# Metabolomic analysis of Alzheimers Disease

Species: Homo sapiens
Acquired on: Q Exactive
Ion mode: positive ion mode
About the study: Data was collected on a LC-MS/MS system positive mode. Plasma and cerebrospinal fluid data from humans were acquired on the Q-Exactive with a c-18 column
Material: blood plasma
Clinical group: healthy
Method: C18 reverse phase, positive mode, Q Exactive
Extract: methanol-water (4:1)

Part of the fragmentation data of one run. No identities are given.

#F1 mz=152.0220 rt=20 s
* 146.9965|1000
* 129.0204|877
* 128.9861|683
* 101.0257|417
* 137.9983|376
* 110.9757|375
* 119.9878|345
* 56.9655|269
* 74.0243|265
* 106.0042|259
* 134.0602|257
* 56.0502|241
* 152.0222|235
* 147.0312|194
* 106.0488|183
* 119.0361|169
* 128.0194|163
* 124.0369|132
* 111.0104|125
* 105.0037|104
* 118.0354|90
* 100.0251|85
* 81.8989|83

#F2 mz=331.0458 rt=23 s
* 287.0546|1000
* 331.0482|744
* 225.0544|688
* 243.0649|671
* 269.0441|376
* 56.9655|342
* 305.0652|334
* 199.0752|261
* 125.1074|135
* 261.0754|127
* 181.0645|124
* 164.0228|116
* 217.0858|112
* 201.0543|89
* 231.0648|76
* 200.0228|69
* 142.0175|69
* 251.0337|62
* 197.0595|62
* 172.0279|60
* 144.0330|59
* 213.0543|50
* 183.0442|48
* 211.0690|47
* 245.0444|42
* 219.0651|42
* 211.1052|42
* 130.0174|41

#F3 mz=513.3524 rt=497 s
* 513.3546|1000
* 256.2622|159
* 283.2639|117
* 257.2667|101
* 371.2157|88
* 284.2657|85
* 89.0603|82
* 495.3458|74
* 138.1622|71
* 445.5341|64
* 93.0621|62
* 84.0836|57
* 134.9391|53

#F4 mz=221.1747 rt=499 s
* 81.0191|1000
* 94.0267|732
* 150.0890|127
* 108.0421|126
* 178.1203|103
* 164.1043|94
* 95.0858|66
* 136.0735|65
* 122.0577|57
* 95.0346|53
* 81.0704|43
* 67.0550|35
* 192.1362|34
* 155.9747|33
* 109.1011|33

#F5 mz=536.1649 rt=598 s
* 299.0614|1000
* 167.0554|357
* 91.0578|206
* 149.0449|124
* 344.9761|124
* 281.0508|118
* 415.0365|102
* 359.0277|89
* 239.0950|80
* 73.0474|69
* 225.0428|46
* 283.0308|43
* 223.0634|43

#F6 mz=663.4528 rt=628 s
* 495.2656|1000
* 439.2030|659
* 383.1402|447
* 551.3287|380
* 327.0777|320
* 57.0707|258
* 607.3896|143
* 251.0464|35
* 147.1173|31

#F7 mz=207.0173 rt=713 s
* 115.9642|1000
* 133.9746|450
* 184.0014|132
* 165.9908|74
* 156.9905|67
* 116.9720|64

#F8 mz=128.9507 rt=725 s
* 86.0069|1000
* 85.0074|578
* 122.0194|298
* 111.9686|256
* 118.9676|188
* 59.9310|166
* 95.0122|97
* 77.0017|90
* 69.9342|76
* 94.0125|75
* 105.9553|57
* 123.9656|52
